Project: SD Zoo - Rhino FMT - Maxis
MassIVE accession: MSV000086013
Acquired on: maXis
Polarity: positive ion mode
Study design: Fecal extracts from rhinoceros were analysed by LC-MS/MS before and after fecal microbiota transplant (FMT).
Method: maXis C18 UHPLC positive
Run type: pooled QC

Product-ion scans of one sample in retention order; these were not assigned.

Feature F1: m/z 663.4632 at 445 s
strong (>30%): 663.466
medium (5-30%): 197.079
weak (<5%): 123.041 123.082 139.076 181.083 205.083 239.085 249.108 251.126 271.116 285.754 301.352 311.135 660.464 661.386 661.433

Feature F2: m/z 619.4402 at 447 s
strong (>30%): 477.990 540.008 558.017 619.441
medium (5-30%): 289.945 331.954 351.961 393.974 413.979 415.973 455.988 475.995 541.014
weak (<5%): 248.981 269.939 287.949 288.937 291.949 311.953 352.945 353.958 354.943 457.984

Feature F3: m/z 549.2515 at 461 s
strong (>30%): 521.253 549.250
medium (5-30%): 433.199 478.237 493.261 522.263
weak (<5%): 123.040 137.059 179.072 237.112 407.233 420.230 421.232 422.246 447.214 448.219 461.201 476.211 479.242 491.240 494.266 495.272 503.244 523.268 525.281 533.256 535.270 536.266

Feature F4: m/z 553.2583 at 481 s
strong (>30%): 553.257
medium (5-30%): 123.045 163.072 181.084 237.112 239.089 309.169 419.187 535.262 551.268
weak (<5%): 91.056 125.093 153.057 161.132 181.047 195.101 197.084 211.094 221.116 251.122 252.125 313.164 393.235 551.345

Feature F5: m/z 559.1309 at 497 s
strong (>30%): 559.133
medium (5-30%): 123.042 181.085 197.080
weak (<5%): 121.062 151.079 179.066 179.106 193.084 195.100 209.079 225.067 226.953 237.108 239.128 251.124 253.145 271.121 283.118 295.154 307.148 311.145 353.190 476.012 539.241 557.232 557.294 557.397

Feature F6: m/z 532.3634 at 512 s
strong (>30%): 121.029 412.286 430.299 448.308 532.362
medium (5-30%): 110.062 121.063 123.046 138.058 160.077 165.054 181.085 188.072 193.084 197.079 209.081 211.094 237.112 264.270 265.255 293.249 384.287 385.294 413.290 431.301 449.307
weak (<5%): 97.066 176.071

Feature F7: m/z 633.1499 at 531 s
strong (>30%): 633.149
medium (5-30%): 123.044 137.059 181.086 237.110 255.122 295.157 329.157
weak (<5%): 139.071 165.055 179.069 179.107 184.890 193.082 195.095 197.080 239.124 253.148 299.060 309.168 311.146 327.138 329.242 351.179 356.070 385.178 631.362 631.440

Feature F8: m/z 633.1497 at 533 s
strong (>30%): 633.150
medium (5-30%): 123.044 137.057 179.066 181.085 195.102 197.081 209.075 223.093 225.071 237.110 295.153 327.146 329.158
weak (<5%): 177.094 183.067 251.130 255.124 268.999 271.111 283.109 321.141 327.179 369.158 383.214 405.232 631.298 631.458

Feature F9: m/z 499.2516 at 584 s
strong (>30%): 123.044 137.057 179.069 181.085 193.085 195.099 197.078 235.132 237.110 255.123 295.153
medium (5-30%): 121.063 163.076 179.107 183.065 209.082 223.096 251.126 253.106 253.141 293.136 293.174 307.151 309.135 309.167 311.149 369.192 497.275

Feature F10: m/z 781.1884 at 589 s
strong (>30%): 781.186
medium (5-30%): 137.060 179.069 181.082 191.069 209.075 211.095 223.094 237.111 253.104 255.122 329.154 351.174 367.173 369.193
weak (<5%): 163.073 193.085 197.080 216.925 223.066 271.118 281.141 291.162 385.181 399.197 409.218 425.207 459.237

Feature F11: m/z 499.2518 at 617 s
strong (>30%): 123.043 137.058 179.071 181.084 193.085 195.100 237.111 251.126 255.121 295.155
medium (5-30%): 121.064 158.965 163.073 177.088 197.082 209.077 221.116 223.096 235.131 237.146 253.107 267.121 309.167 311.146 325.162 369.188 497.271 499.254

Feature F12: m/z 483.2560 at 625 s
strong (>30%): 123.044 179.069 181.084 195.100 209.082 223.096 235.131 237.112 295.151 481.236 483.253
medium (5-30%): 137.060 177.093 193.084 197.081 209.115 221.117 238.115 251.125 255.122 267.124 293.135 293.175 309.171 311.147 351.181 353.195 481.276

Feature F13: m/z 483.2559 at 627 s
strong (>30%): 123.043 137.059 179.068 181.084 195.099 223.095 235.133 237.111 295.154 483.257
medium (5-30%): 121.064 165.056 177.091 183.064 193.084 197.080 209.080 221.121 238.114 251.126 253.105 253.139 255.122 277.144 311.150 311.181 353.192 481.275

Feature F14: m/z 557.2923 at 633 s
strong (>30%): 123.043 137.058 158.965 181.084 193.084 195.100 197.080 209.080 237.112 295.153 311.149 555.280
medium (5-30%): 177.090 179.069 211.097 221.115 223.092 226.953 235.136 251.127 253.142 255.120 267.124 293.174 309.130 309.169 351.177 557.289

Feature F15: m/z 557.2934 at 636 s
strong (>30%): 123.043 181.085 195.101 197.079 237.111 251.125 295.153 311.148
medium (5-30%): 137.059 158.966 179.068 179.104 183.065 193.086 209.077 211.096 221.118 226.950 235.132 239.128 255.121 269.138 293.139 293.174 353.196 427.233 555.279 557.291

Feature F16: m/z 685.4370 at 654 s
strong (>30%): 685.437
weak (<5%): 123.043 137.059 158.964 181.085 195.099 197.079 209.081 211.096 216.925 223.094 226.951 237.112 239.128 253.105 253.143 255.123 267.123 295.153 311.148 323.147 325.163 329.158 341.162 353.194 369.190 381.189 385.184

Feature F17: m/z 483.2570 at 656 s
strong (>30%): 123.043 181.085 195.099 237.111 295.152
medium (5-30%): 137.059 163.073 179.069 179.105 193.084 197.080 209.081 221.121 223.096 235.133 251.129 253.142 255.122 267.121 279.157 293.139 309.165 311.150 335.186 351.180 353.195 481.243 481.268

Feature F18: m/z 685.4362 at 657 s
strong (>30%): 685.436
weak (<5%): 123.044 137.058 181.083 193.085 195.100 197.080 209.079 216.923 223.094 226.953 237.111 251.124 255.126 267.122 295.155 307.156 311.146 323.149 325.164 327.141 329.158 341.159 351.180 381.194 385.183 397.186 683.429

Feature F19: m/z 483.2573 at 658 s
strong (>30%): 123.044 179.071 181.086 193.086 195.101 209.117 221.118 235.131 237.110 251.125 295.152 481.241 483.260
medium (5-30%): 121.063 124.048 137.059 177.093 179.106 209.080 223.096 238.114 251.096 255.120 279.124 311.148 351.179 353.195 481.282

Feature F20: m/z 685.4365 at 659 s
strong (>30%): 685.436
weak (<5%): 123.043 137.060 181.085 195.098 197.081 209.081 211.093 216.921 226.952 237.111 253.106 255.121 295.157 307.152 311.145 313.162 325.164 329.161 337.163 341.159 351.178 367.169 369.187 381.189 383.202 385.185 683.430

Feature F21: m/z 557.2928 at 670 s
strong (>30%): 123.043 137.058 181.085 195.101 197.080 209.080 223.096 226.954 237.111 251.130 255.121 295.151 311.147 555.281 557.297
medium (5-30%): 158.964 177.089 179.070 193.086 211.096 221.117 235.129 253.140 293.137 309.168 351.181 369.191 427.228

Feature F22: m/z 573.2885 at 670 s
strong (>30%): 123.043 137.059 181.086 193.084 195.101 237.111 255.123 295.151 311.146 329.158 571.307 573.284
medium (5-30%): 179.108 183.064 197.079 209.081 223.095 235.128 251.127 253.143 269.138 271.120 277.144 309.167 313.164 327.145 383.201 441.234

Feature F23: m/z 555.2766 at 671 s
strong (>30%): 123.044 137.059 179.070 181.086 195.099 197.080 209.078 223.095 226.953 235.130 237.113 251.127 255.122 293.137 295.154 309.168 311.148 553.266
medium (5-30%): 139.075 158.967 177.091 179.104 193.085 249.108 253.144 267.122 351.179 553.300

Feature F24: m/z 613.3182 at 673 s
strong (>30%): 123.043 137.059 181.085 193.086 195.100 197.079 209.078 226.955 237.112 251.129 295.153 311.152 329.159 613.316
medium (5-30%): 90.978 179.070 205.045 211.093 223.097 253.107 255.122 267.126 309.131 309.168 323.149 325.166 351.172 611.313

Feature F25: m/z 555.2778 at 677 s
strong (>30%): 123.043 137.060 158.965 179.070 181.084 193.085 195.100 197.081 209.080 223.095 226.950 237.111 251.129 255.122 295.152 309.131 311.146 555.282
medium (5-30%): 179.108 216.925 239.125 253.103 277.140 309.170 325.168 329.156 351.178 553.287

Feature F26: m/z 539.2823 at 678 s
strong (>30%): 282.281
medium (5-30%): 123.043 179.069 181.085 195.102 209.079 237.112 251.127 281.297 283.284 295.153 299.306 537.271
weak (<5%): 137.058 177.092 193.085 197.079 221.117 223.097 235.133 255.124 293.137 307.151 309.162 323.148 351.179 409.224 539.284

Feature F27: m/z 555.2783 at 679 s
strong (>30%): 123.043 137.058 181.086 193.084 195.101 197.080 209.080 237.110 251.128 253.144 295.154 309.170
medium (5-30%): 158.967 179.071 211.094 221.116 223.096 226.951 235.136 239.128 255.120 283.119 293.137 307.153 309.131 311.152 553.284 555.278

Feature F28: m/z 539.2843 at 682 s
strong (>30%): 123.043 181.085 237.111 282.282 295.154
medium (5-30%): 121.063 137.059 158.963 177.092 179.070 179.106 193.087 195.100 209.081 223.095 235.132 251.127 267.121 281.298 283.284 293.136 299.308 307.153 351.180 353.194 537.264 537.298 539.286

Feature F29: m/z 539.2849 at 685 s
strong (>30%): 123.042 181.086 195.101 237.112 282.280 295.152
medium (5-30%): 137.059 179.071 193.085 197.077 200.952 207.098 209.081 223.098 235.133 251.126 253.140 281.296 283.119 293.138 293.172 295.119 299.306 351.177 353.196 409.223 537.270 539.280

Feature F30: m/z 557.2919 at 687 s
strong (>30%): 123.043 137.060 158.965 181.085 195.100 197.080 209.080 223.097 226.953 235.131 237.112 251.129 255.123 295.154 311.150 351.181 555.284 557.294
medium (5-30%): 90.979 193.085 211.095 221.116 239.122 253.106 253.145 267.122 367.211 369.190

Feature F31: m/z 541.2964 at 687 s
strong (>30%): 123.043 181.084 195.099 200.953 209.078 221.117 223.096 235.132 237.111 293.138 295.153 353.194 539.284 541.297
medium (5-30%): 137.057 165.053 177.089 179.069 179.106 193.083 197.079 226.951 251.126 253.142 255.121 267.124 293.174 351.182

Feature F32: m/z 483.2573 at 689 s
strong (>30%): 123.043 181.084 195.099 209.080 237.111 251.125 295.154
medium (5-30%): 137.059 163.075 177.089 179.071 179.106 193.085 197.080 209.116 223.096 235.131 238.115 253.141 255.122 279.118 293.136 309.170 311.150 351.179 353.195 481.244 483.257

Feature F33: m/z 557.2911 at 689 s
strong (>30%): 123.043 137.060 158.965 181.084 193.084 195.100 197.081 223.096 235.133 237.111 251.125 295.152 311.148 555.277
medium (5-30%): 132.988 139.076 179.069 209.082 253.105 253.142 255.121 267.123 283.120 293.136 309.170 313.164 325.167 557.293

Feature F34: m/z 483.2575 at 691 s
strong (>30%): 123.043 179.071 181.085 195.101 237.111 251.125 295.154
medium (5-30%): 137.058 177.090 193.085 197.080 209.078 209.116 221.118 223.095 235.129 238.112 255.119 277.145 293.137 293.174 309.170 311.150 351.175 353.195 481.244 481.266 483.260

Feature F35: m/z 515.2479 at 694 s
strong (>30%): 123.043 137.059 179.070 181.084 195.100 197.079 237.110 251.127 253.108 255.122 267.121 311.146
medium (5-30%): 121.065 139.075 165.054 175.035 177.089 193.085 209.080 211.098 223.095 235.132 269.135 295.153 309.168 325.162 513.264 515.247

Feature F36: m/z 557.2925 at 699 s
strong (>30%): 123.042 137.059 158.966 181.084 193.086 195.099 197.080 223.096 237.111 251.127 295.152 311.148 367.211 555.296 557.294
medium (5-30%): 163.076 179.106 209.080 216.924 226.953 235.132 255.122 283.117 293.136 309.136 309.167 313.159 353.190

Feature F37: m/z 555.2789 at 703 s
strong (>30%): 123.043 137.058 158.967 177.089 179.071 181.085 193.084 195.100 197.080 209.079 223.096 235.133 237.111 251.128 293.140 295.151 311.150 555.279
medium (5-30%): 163.075 226.954 253.105 253.143 255.122 267.125 309.134 351.182 365.195 553.294

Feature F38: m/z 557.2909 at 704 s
strong (>30%): 123.044 137.058 158.966 181.086 195.101 197.079 209.082 223.094 235.129 237.111 251.125 255.122 295.152 309.170 311.148 557.299
medium (5-30%): 139.074 179.071 183.063 193.083 226.956 239.127 253.106 267.119 293.140 351.181 367.209 555.300

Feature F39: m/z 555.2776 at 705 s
strong (>30%): 123.043 137.059 158.966 181.085 195.102 197.079 209.081 235.130 237.110 251.126 267.122 295.152 309.168 311.145 553.292
medium (5-30%): 177.090 179.069 193.085 221.117 223.095 238.114 239.127 253.108 281.139 293.135 323.144 351.177 353.193

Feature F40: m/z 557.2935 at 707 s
strong (>30%): 123.043 137.059 158.965 179.068 179.104 181.085 193.084 195.101 197.080 209.078 223.097 237.111 251.127 255.122 295.153 311.149
medium (5-30%): 177.090 211.096 226.952 235.134 239.127 267.119 293.141 309.133 309.168 351.181 353.196 367.212

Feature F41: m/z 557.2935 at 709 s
strong (>30%): 123.043 137.059 158.965 179.069 181.085 193.085 195.102 197.079 209.079 221.116 223.096 226.952 235.132 237.110 239.125 251.128 255.122 295.151 311.148 369.190 425.214 555.279 557.296
medium (5-30%): 177.091 265.106 267.123 309.169 353.194

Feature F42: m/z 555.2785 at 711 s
strong (>30%): 123.043 137.058 177.090 179.068 179.106 181.083 193.085 195.100 197.079 209.079 237.110 251.125 253.105 295.154 311.148
medium (5-30%): 121.063 183.065 211.094 221.116 223.096 226.951 235.133 255.122 293.140 351.178 369.189 553.300 555.278

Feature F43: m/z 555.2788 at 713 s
strong (>30%): 123.043 137.058 179.069 181.085 193.084 195.100 209.078 223.096 235.132 237.111 251.126 267.122 295.154 555.277
medium (5-30%): 90.978 158.966 163.075 177.090 179.107 197.079 253.143 255.124 277.142 293.140 309.172 311.150 351.180 553.294

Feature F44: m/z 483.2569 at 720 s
strong (>30%): 123.044 137.060 179.068 181.086 195.099 197.079 209.081 223.097 237.111 295.154 481.243 483.259
medium (5-30%): 121.064 163.073 177.090 179.105 193.085 209.113 211.095 235.134 238.116 251.126 253.105 253.142 267.122 277.145 309.167 351.177

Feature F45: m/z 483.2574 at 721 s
strong (>30%): 123.043 137.060 179.069 181.085 223.096 237.111 295.153 483.256
medium (5-30%): 121.061 165.053 177.092 183.063 193.084 195.101 197.079 209.080 209.114 221.115 235.131 238.114 239.090 251.125 255.119 277.140 293.137 351.182 353.191 481.272
